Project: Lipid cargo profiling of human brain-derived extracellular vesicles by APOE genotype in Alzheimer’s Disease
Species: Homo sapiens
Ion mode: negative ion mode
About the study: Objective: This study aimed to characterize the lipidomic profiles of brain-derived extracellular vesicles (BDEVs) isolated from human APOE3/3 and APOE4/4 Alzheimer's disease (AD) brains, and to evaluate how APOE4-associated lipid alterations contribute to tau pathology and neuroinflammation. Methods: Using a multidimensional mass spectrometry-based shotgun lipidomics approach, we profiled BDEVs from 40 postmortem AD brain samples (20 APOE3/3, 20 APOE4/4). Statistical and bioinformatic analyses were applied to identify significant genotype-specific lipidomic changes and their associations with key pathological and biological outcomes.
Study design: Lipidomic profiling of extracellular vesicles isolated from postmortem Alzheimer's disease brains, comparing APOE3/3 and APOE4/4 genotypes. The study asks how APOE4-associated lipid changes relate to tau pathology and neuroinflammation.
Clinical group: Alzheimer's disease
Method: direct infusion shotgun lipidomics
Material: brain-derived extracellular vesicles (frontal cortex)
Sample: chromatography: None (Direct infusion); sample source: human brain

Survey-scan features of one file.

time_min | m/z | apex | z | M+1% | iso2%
2.83 | 812.510 | 1.2e5 | - | - | -
2.83 | 558.333 | 1.2e5 | - | - | -
2.83 | 792.555 | 1.2e5 | - | - | -
2.83 | 654.560 | 1.2e5 | - | - | -
2.83 | 886.608 | 1.2e5 | - | - | -
2.83 | 852.577 | 1.2e5 | - | - | -
2.83 | 558.284 | 1.1e5 | - | - | -
2.83 | 655.508 | 1.1e5 | 1 | 63 | -
2.83 | 859.934 | 1.1e5 | - | - | -
2.83 | 832.551 | 1.1e5 | - | - | -
2.83 | 743.488 | 1.1e5 | - | - | -
2.83 | 809.517 | 1.1e5 | - | - | -
2.83 | 913.583 | 1.1e5 | 1 | 80 | -
2.83 | 795.520 | 1.1e5 | - | - | -
2.83 | 876.625 | 1.1e5 | - | - | -
2.83 | 725.477 | 1.1e5 | 1 | 42 | -
2.83 | 708.438 | 1.1e5 | 2 | 64 | -
2.83 | 780.569 | 1.0e5 | - | - | -
2.83 | 586.315 | 1.0e5 | - | - | -
2.83 | 667.945 | 1.0e5 | - | - | -
2.83 | 744.519 | 1.0e5 | - | - | -
2.83 | 845.631 | 1.0e5 | 1 | 76 | -
2.83 | 698.471 | 1.0e5 | 2 | 80 | -
2.84 | 925.927 | 1.9e5 | - | - | -
2.84 | 918.836 | 1.8e5 | - | - | -
2.84 | 680.576 | 1.8e5 | 1 | 46 | -
2.84 | 567.951 | 1.0e5 | - | - | -
2.91 | 800.546 | 2.4e5 | - | - | -
2.91 | 712.989 | 2.1e5 | - | - | -
2.91 | 776.555 | 1.4e5 | - | - | -
2.91 | 833.519 | 1.4e5 | - | - | -
2.91 | 809.517 | 1.1e5 | - | - | -
2.91 | 908.642 | 1.0e5 | - | - | -
2.97 | 861.643 | 1.1e5 | - | - | -
2.98 | 852.506 | 1.3e5 | - | - | -
3.11 | 786.530 | 2.0e6 | 1 | 49 | -
3.11 | 790.554 | 8.0e5 | - | - | -
3.11 | 760.514 | 7.3e5 | 1 | 45 | 7
3.11 | 701.514 | 4.7e5 | 1 | 37 | -
3.11 | 811.533 | 4.1e5 | - | - | -
3.11 | 815.565 | 3.5e5 | - | - | -
3.11 | 884.540 | 3.1e5 | - | - | -
3.11 | 890.640 | 2.8e5 | 1 | 55 | -
3.11 | 808.550 | 2.8e5 | - | - | -
3.11 | 726.502 | 2.5e5 | 1 | 58 | -
3.11 | 712.989 | 2.4e5 | 1 | 59 | -
3.11 | 724.989 | 2.3e5 | - | - | -
3.11 | 711.479 | 2.2e5 | - | - | -
3.11 | 932.652 | 2.2e5 | - | - | -
3.11 | 848.544 | 1.9e5 | 1 | 67 | -
3.11 | 931.520 | 1.9e5 | 1 | 52 | -
3.11 | 764.524 | 1.9e5 | - | - | -
3.11 | 784.551 | 1.9e5 | - | - | -
3.11 | 840.577 | 1.7e5 | - | - | -
3.11 | 776.555 | 1.7e5 | - | - | -
3.11 | 764.556 | 1.6e5 | - | - | -
3.11 | 699.498 | 1.6e5 | - | - | -
3.11 | 844.609 | 1.6e5 | 1 | 47 | -
3.11 | 802.561 | 1.6e5 | - | - | -
3.11 | 822.530 | 1.6e5 | - | - | -
3.11 | 758.535 | 1.5e5 | 1 | 57 | -
3.11 | 925.927 | 1.5e5 | - | - | -
3.11 | 673.482 | 1.5e5 | - | - | -
3.11 | 888.561 | 1.5e5 | - | - | -
3.11 | 893.623 | 1.4e5 | - | - | -
3.11 | 864.572 | 1.4e5 | - | - | -
3.11 | 794.601 | 1.4e5 | - | - | -
3.11 | 833.520 | 1.3e5 | - | - | -
3.11 | 862.555 | 1.2e5 | - | - | -
3.11 | 699.479 | 1.2e5 | 1 | 51 | -
3.11 | 801.549 | 1.2e5 | - | - | -
3.11 | 958.922 | 1.2e5 | - | - | -
3.11 | 878.604 | 1.2e5 | - | - | -
3.11 | 810.946 | 1.1e5 | - | - | -
3.11 | 728.013 | 1.1e5 | - | - | -
3.11 | 825.580 | 1.1e5 | - | - | -
3.11 | 780.534 | 1.0e5 | - | - | -
3.11 | 808.513 | 1.0e5 | - | - | -
3.11 | 585.435 | 1.0e5 | - | - | -
3.11 | 737.997 | 1.0e5 | 2 | 126 | -
3.11 | 775.534 | 1.0e5 | - | - | -
3.11 | 847.555 | 1.0e5 | - | - | -
3.11 | 778.518 | 9.8e4 | - | - | -
3.11 | 901.547 | 9.8e4 | - | - | -
3.11 | 792.555 | 9.8e4 | - | - | -
3.35 | 890.641 | 2.8e5 | - | - | -
3.35 | 712.487 | 2.3e5 | - | - | -
3.35 | 725.997 | 2.1e5 | - | - | -
3.35 | 875.930 | 1.5e5 | - | - | -
3.35 | 791.557 | 1.2e5 | - | - | -
3.35 | 862.555 | 1.2e5 | - | - | -
3.35 | 968.946 | 1.2e5 | - | - | -
3.35 | 849.549 | 1.1e5 | - | - | -
3.42 | 725.495 | 3.0e5 | - | - | -
3.42 | 908.925 | 1.7e5 | - | - | -
3.42 | 909.552 | 1.5e5 | - | - | -
3.42 | 975.924 | 1.4e5 | - | - | -
3.42 | 901.547 | 1.2e5 | 1 | 65 | -
3.42 | 728.013 | 1.1e5 | - | - | -
3.42 | 917.542 | 1.1e5 | 1 | 39 | -
